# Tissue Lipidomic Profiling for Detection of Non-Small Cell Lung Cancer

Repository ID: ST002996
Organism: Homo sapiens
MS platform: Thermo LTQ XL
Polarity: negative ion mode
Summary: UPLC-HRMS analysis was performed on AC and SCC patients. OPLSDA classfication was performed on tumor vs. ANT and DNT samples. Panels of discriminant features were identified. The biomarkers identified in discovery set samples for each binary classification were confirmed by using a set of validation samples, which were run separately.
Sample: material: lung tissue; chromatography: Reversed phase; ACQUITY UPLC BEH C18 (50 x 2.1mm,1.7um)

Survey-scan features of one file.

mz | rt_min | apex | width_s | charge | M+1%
116.9192 | 2.10 | 8.4e4 | 13 | - | -
297.2428 | 2.10 | 7.9e4 | 12 | - | -
728.4133 | 2.10 | 7.7e4 | 5 | - | -
144.0440 | 2.10 | 7.6e4 | 85 | - | -
158.0345 | 2.10 | 7.2e4 | 24 | - | -
640.3976 | 2.12 | 5.7e5 | 7 | 1 | 35
808.4754 | 2.12 | 5.0e5 | 9 | 1 | 42
135.0298 | 2.12 | 4.9e5 | 8 | - | -
325.1835 | 2.12 | 4.5e5 | 9 | - | -
206.9716 | 2.12 | 4.4e5 | 224 | - | -
668.4281 | 2.12 | 4.2e5 | 6 | 1 | 29
124.0058 | 2.12 | 3.8e5 | 9 | - | -
836.5075 | 2.12 | 3.6e5 | 8 | - | -
785.4963 | 2.12 | 3.6e5 | 12 | - | -
449.3630 | 2.12 | 3.5e5 | 7 | 1 | 45
596.3919 | 2.12 | 3.3e5 | 10 | 1 | 38
311.1680 | 2.12 | 3.2e5 | 8 | - | -
407.3156 | 2.12 | 3.1e5 | 9 | - | -
638.3817 | 2.12 | 3.0e5 | 9 | 1 | 37
397.3313 | 2.12 | 3.0e5 | 7 | - | -
339.1992 | 2.12 | 2.9e5 | 15 | - | -
822.5269 | 2.12 | 2.9e5 | 10 | 1 | 49
840.5368 | 2.12 | 2.7e5 | 8 | 1 | 26
486.3939 | 2.12 | 2.7e5 | 9 | - | -
654.4131 | 2.12 | 2.7e5 | 8 | - | -
436.2818 | 2.12 | 2.5e5 | 7 | - | -
858.5120 | 2.12 | 2.5e5 | 12 | - | -
419.3523 | 2.12 | 2.4e5 | 12 | - | -
766.4642 | 2.12 | 2.4e5 | 9 | - | -
592.3977 | 2.12 | 2.3e5 | 8 | 1 | 39
255.2321 | 2.12 | 2.3e5 | 13 | - | -
136.0137 | 2.12 | 2.3e5 | 81 | - | -
236.1044 | 2.12 | 2.2e5 | 10 | - | -
383.3158 | 2.12 | 2.2e5 | 6 | - | -
591.4616 | 2.12 | 2.1e5 | 8 | - | -
618.4127 | 2.12 | 2.0e5 | 8 | 1 | 65
478.2928 | 2.12 | 2.0e5 | 8 | - | -
500.2770 | 2.12 | 2.0e5 | 7 | - | -
861.4983 | 2.12 | 1.9e5 | 10 | - | -
309.1733 | 2.12 | 1.8e5 | 22 | - | -
